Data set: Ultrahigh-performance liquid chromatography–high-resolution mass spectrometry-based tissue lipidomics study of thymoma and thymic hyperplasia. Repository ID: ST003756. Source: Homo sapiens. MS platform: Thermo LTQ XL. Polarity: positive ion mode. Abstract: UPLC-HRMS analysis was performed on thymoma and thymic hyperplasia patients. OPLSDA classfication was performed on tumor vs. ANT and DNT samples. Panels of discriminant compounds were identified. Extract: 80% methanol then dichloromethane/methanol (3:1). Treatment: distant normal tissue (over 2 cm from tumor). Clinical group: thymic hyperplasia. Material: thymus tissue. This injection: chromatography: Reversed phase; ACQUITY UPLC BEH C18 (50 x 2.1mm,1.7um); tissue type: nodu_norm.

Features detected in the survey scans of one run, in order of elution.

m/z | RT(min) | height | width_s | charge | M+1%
431.383 | 15.27 | 2.7e3 | 38 | - | -
384.325 | 15.29 | 7.4e3 | 38 | - | -
151.035 | 15.29 | 5.7e3 | 25 | - | -
429.433 | 15.29 | 4.3e3 | 36 | - | -
286.927 | 15.29 | 3.6e3 | 50 | - | -
428.392 | 15.29 | 3.6e3 | 11 | - | -
857.717 | 15.29 | 3.2e3 | 21 | - | -
355.368 | 15.29 | 2.9e3 | 12 | - | -
241.544 | 15.29 | 2.8e3 | 10 | - | -
178.159 | 15.29 | 2.7e3 | 21 | - | -
886.748 | 15.31 | 1.8e4 | 32 | 1 | 64
846.693 | 15.31 | 5.3e3 | 11 | 1 | 66
124.039 | 15.31 | 4.0e3 | 37 | - | -
838.748 | 15.31 | 4.0e3 | 29 | - | -
856.728 | 15.31 | 3.7e3 | 11 | - | -
200.169 | 15.31 | 3.2e3 | 15 | - | -
161.108 | 15.31 | 3.0e3 | 8 | - | -
764.676 | 15.32 | 3.5e4 | 8 | 1 | 47
267.983 | 15.32 | 1.1e4 | 16 | - | -
741.598 | 15.32 | 6.3e3 | 11 | - | -
891.703 | 15.32 | 4.5e3 | 37 | - | -
757.572 | 15.32 | 4.1e3 | 10 | - | -
933.695 | 15.32 | 3.2e3 | 16 | - | -
939.782 | 15.32 | 3.1e3 | 9 | - | -
425.374 | 15.32 | 2.8e3 | 35 | - | -
738.660 | 15.34 | 2.2e4 | 13 | 1 | 45
846.291 | 15.34 | 1.5e4 | 13 | 1 | 78
198.295 | 15.34 | 1.2e4 | 4 | - | -
958.806 | 15.34 | 5.5e3 | 40 | - | -
715.582 | 15.34 | 3.3e3 | 13 | - | -
912.764 | 15.36 | 1.9e4 | 24 | 1 | 56
338.335 | 15.36 | 7.9e3 | 29 | - | -
503.976 | 15.36 | 6.2e3 | 10 | - | -
872.708 | 15.36 | 5.1e3 | 12 | - | -
338.319 | 15.36 | 3.5e3 | 14 | - | -
836.733 | 15.37 | 7.3e3 | 23 | 1 | 60
615.574 | 15.37 | 5.4e3 | 29 | - | -
736.545 | 15.37 | 2.6e3 | 7 | - | -
695.702 | 15.39 | 1.7e4 | 6 | 1 | 55
862.748 | 15.39 | 1.5e4 | 33 | 1 | 65
672.626 | 15.39 | 1.3e4 | 7 | 1 | 27
632.632 | 15.39 | 1.2e4 | 8 | 1 | 38
980.277 | 15.39 | 7.5e3 | 8 | 1 | 80
172.064 | 15.39 | 6.7e3 | 12 | - | -
806.686 | 15.39 | 6.3e3 | 13 | 1 | 46
844.733 | 15.39 | 5.9e3 | 14 | 1 | 39
144.102 | 15.39 | 5.6e3 | 24 | - | -
834.717 | 15.39 | 5.4e3 | 30 | 1 | 59
962.839 | 15.39 | 4.7e3 | 19 | - | -
699.596 | 15.39 | 4.3e3 | 8 | - | -
966.165 | 15.39 | 3.6e3 | 10 | - | -
618.347 | 15.39 | 2.7e3 | 10 | - | -
710.629 | 15.41 | 3.4e4 | 14 | 1 | 39
429.372 | 15.41 | 6.0e3 | 52 | - | -
849.288 | 15.41 | 3.9e3 | 23 | - | -
256.176 | 15.41 | 2.7e3 | 7 | - | -
788.675 | 15.42 | 2.0e4 | 14 | 1 | 41
943.815 | 15.42 | 1.7e4 | 18 | - | -
935.709 | 15.42 | 4.3e3 | 34 | - | -
648.561 | 15.42 | 3.5e3 | 43 | - | -
893.719 | 15.44 | 1.1e4 | 17 | 1 | 68
909.693 | 15.44 | 5.2e3 | 23 | 1 | 83
307.055 | 15.44 | 4.9e3 | 52 | - | -
385.360 | 15.44 | 3.3e3 | 7 | - | -
618.362 | 15.44 | 2.6e3 | 8 | - | -
171.992 | 15.44 | 2.6e3 | 29 | - | -
830.662 | 15.45 | 8.0e3 | 7 | 1 | 67
864.781 | 15.47 | 4.8e3 | 7 | - | -
109.076 | 15.47 | 4.6e3 | 48 | - | -
383.338 | 15.47 | 3.8e3 | 8 | - | -
471.451 | 15.47 | 3.6e3 | 58 | - | -
648.664 | 15.47 | 3.2e3 | 10 | - | -
880.760 | 15.47 | 2.8e3 | 21 | - | -
130.122 | 15.47 | 2.8e3 | 4 | - | -
814.691 | 15.49 | 2.4e4 | 12 | - | -
762.659 | 15.49 | 2.0e4 | 17 | 1 | 49
790.691 | 15.49 | 1.1e4 | 16 | - | -
384.369 | 15.49 | 6.3e3 | 36 | - | -
180.081 | 15.49 | 4.3e3 | 40 | - | -
117.138 | 15.49 | 3.7e3 | 34 | - | -
931.789 | 15.49 | 3.5e3 | 7 | - | -
843.729 | 15.51 | 1.2e4 | 16 | - | -
385.342 | 15.51 | 6.4e3 | 15 | - | -
842.722 | 15.52 | 1.3e4 | 10 | - | -
921.750 | 15.52 | 5.0e3 | 14 | - | -
123.091 | 15.52 | 4.1e3 | 76 | - | -
767.615 | 15.52 | 2.8e3 | 18 | - | -
100.075 | 15.54 | 4.5e3 | 78 | - | -
867.704 | 15.54 | 4.2e3 | 40 | - | -
145.017 | 15.54 | 3.6e3 | 15 | - | -
404.313 | 15.54 | 3.3e3 | 14 | - | -
936.713 | 15.54 | 3.0e3 | 18 | - | -
819.651 | 15.54 | 3.0e3 | 6 | - | -
187.047 | 15.54 | 2.9e3 | 8 | - | -
344.228 | 15.54 | 2.6e3 | 11 | - | -
917.799 | 15.56 | 4.0e4 | 27 | - | -
942.811 | 15.56 | 2.3e4 | 22 | - | -
324.217 | 15.56 | 1.0e4 | 71 | - | -
295.004 | 15.56 | 4.6e3 | 59 | - | -
119.089 | 15.56 | 3.8e3 | 14 | - | -
305.304 | 15.56 | 3.8e3 | 50 | - | -
250.972 | 15.56 | 3.6e3 | 7 | - | -
283.019 | 15.56 | 3.4e3 | 38 | - | -
790.668 | 15.56 | 2.9e3 | 14 | - | -
134.987 | 15.57 | 8.4e3 | 16 | - | -
919.735 | 15.57 | 7.4e3 | 16 | 1 | 63
750.659 | 15.57 | 5.6e3 | 7 | - | -
724.645 | 15.57 | 3.7e3 | 26 | - | -
858.717 | 15.57 | 2.8e3 | 7 | - | -
158.964 | 15.57 | 2.6e3 | 21 | - | -
652.660 | 15.59 | 3.6e3 | 13 | 1 | 47
314.269 | 15.59 | 3.1e3 | 25 | - | -
840.706 | 15.61 | 1.1e4 | 14 | - | -
892.780 | 15.61 | 5.1e3 | 10 | - | -
256.176 | 15.61 | 3.1e3 | 22 | - | -
904.794 | 15.61 | 3.0e3 | 17 | - | -
407.332 | 15.62 | 3.4e4 | 139 | - | -
664.659 | 15.62 | 6.2e3 | 11 | 1 | 46
158.118 | 15.62 | 3.0e3 | 14 | - | -
866.722 | 15.64 | 1.3e4 | 17 | 1 | 61
431.384 | 15.64 | 3.2e3 | 29 | - | -
796.703 | 15.64 | 2.8e3 | 13 | - | -
384.363 | 15.66 | 1.4e4 | 15 | - | -
841.709 | 15.66 | 6.6e3 | 17 | - | -
671.636 | 15.66 | 3.1e3 | 11 | - | -
279.094 | 15.66 | 2.9e3 | 45 | - | -
384.336 | 15.67 | 2.0e4 | 20 | - | -
429.418 | 15.67 | 1.5e4 | 42 | - | -
384.383 | 15.67 | 3.7e3 | 29 | - | -
959.810 | 15.67 | 3.4e3 | 26 | - | -
384.300 | 15.67 | 3.3e3 | 12 | - | -
804.707 | 15.67 | 2.9e3 | 6 | - | -
712.644 | 15.69 | 2.9e4 | 14 | 1 | 44
920.769 | 15.69 | 2.2e4 | 10 | 1 | 60
766.692 | 15.69 | 2.1e4 | 8 | 1 | 53
920.310 | 15.69 | 1.5e4 | 16 | 1 | 93
120.044 | 15.69 | 1.1e4 | 93 | - | -
198.290 | 15.69 | 1.0e4 | 5 | - | -
897.693 | 15.69 | 5.9e3 | 11 | 1 | 66
942.755 | 15.69 | 3.3e3 | 5 | - | -
189.097 | 15.71 | 2.4e4 | 109 | - | -
221.060 | 15.71 | 1.3e4 | 100 | - | -
913.667 | 15.71 | 5.2e3 | 14 | 1 | 91
1054.295 | 15.71 | 5.0e3 | 11 | 1 | 106
743.615 | 15.71 | 4.3e3 | 10 | - | -
224.957 | 15.71 | 3.9e3 | 102 | - | -
776.675 | 15.71 | 3.8e3 | 22 | - | -
913.727 | 15.71 | 3.5e3 | 11 | - | -
408.335 | 15.71 | 3.1e3 | 29 | - | -
129.102 | 15.71 | 3.0e3 | 46 | - | -
892.796 | 15.72 | 3.6e4 | 22 | - | -
946.843 | 15.72 | 1.0e4 | 25 | 1 | 61
130.086 | 15.72 | 7.6e3 | 58 | - | -
897.752 | 15.72 | 6.6e3 | 11 | 1 | 71
301.126 | 15.72 | 4.9e3 | 135 | - | -
922.753 | 15.72 | 4.8e3 | 20 | - | -
636.665 | 15.72 | 3.8e3 | 5 | - | -
682.486 | 15.72 | 3.8e3 | 12 | - | -
445.401 | 15.72 | 2.8e3 | 18 | - | -
866.781 | 15.74 | 9.1e3 | 27 | - | -
197.027 | 15.74 | 3.8e3 | 32 | - | -
430.396 | 15.74 | 3.2e3 | 20 | - | -
924.306 | 15.74 | 2.9e3 | 13 | - | -
453.387 | 15.74 | 2.9e3 | 52 | - | -
769.630 | 15.76 | 1.2e4 | 8 | 1 | 30
785.605 | 15.76 | 5.7e3 | 13 | 1 | 68
911.708 | 15.76 | 5.5e3 | 42 | - | -
874.722 | 15.76 | 3.2e3 | 11 | - | -
187.047 | 15.76 | 3.1e3 | 13 | - | -
178.159 | 15.76 | 3.0e3 | 45 | - | -
944.827 | 15.77 | 2.1e4 | 39 | 1 | 55
896.735 | 15.77 | 6.6e3 | 22 | - | -
795.645 | 15.77 | 5.8e3 | 13 | - | -
429.438 | 15.77 | 3.5e3 | 15 | - | -
330.264 | 15.77 | 2.8e3 | 12 | - | -
328.285 | 15.77 | 2.8e3 | 21 | - | -
893.799 | 15.79 | 2.1e4 | 19 | - | -
821.661 | 15.79 | 1.5e4 | 7 | 1 | 62
117.102 | 15.79 | 4.0e3 | 31 | - | -
869.720 | 15.79 | 3.9e3 | 25 | - | -
471.414 | 15.79 | 3.9e3 | 40 | - | -
166.087 | 15.79 | 3.1e3 | 34 | - | -
948.847 | 15.79 | 3.1e3 | 12 | - | -
832.715 | 15.79 | 2.9e3 | 16 | - | -
794.724 | 15.79 | 2.8e3 | 9 | - | -
191.095 | 15.79 | 2.7e3 | 5 | - | -
837.636 | 15.81 | 1.2e4 | 10 | 1 | 58
198.293 | 15.81 | 1.1e4 | 30 | - | -
338.334 | 15.81 | 1.0e4 | 9 | - | -
921.752 | 15.81 | 6.1e3 | 13 | - | -
385.361 | 15.81 | 5.6e3 | 51 | - | -
860.733 | 15.81 | 4.0e3 | 22 | - | -
736.542 | 15.81 | 2.9e3 | 10 | - | -
895.734 | 15.82 | 9.6e3 | 35 | - | -
287.074 | 15.82 | 7.7e3 | 32 | - | -
227.165 | 15.82 | 6.8e3 | 60 | - | -
811.620 | 15.82 | 5.2e3 | 13 | 1 | 51
428.393 | 15.82 | 4.5e3 | 19 | - | -
678.674 | 15.82 | 4.1e3 | 16 | - | -
912.714 | 15.82 | 3.8e3 | 39 | - | -
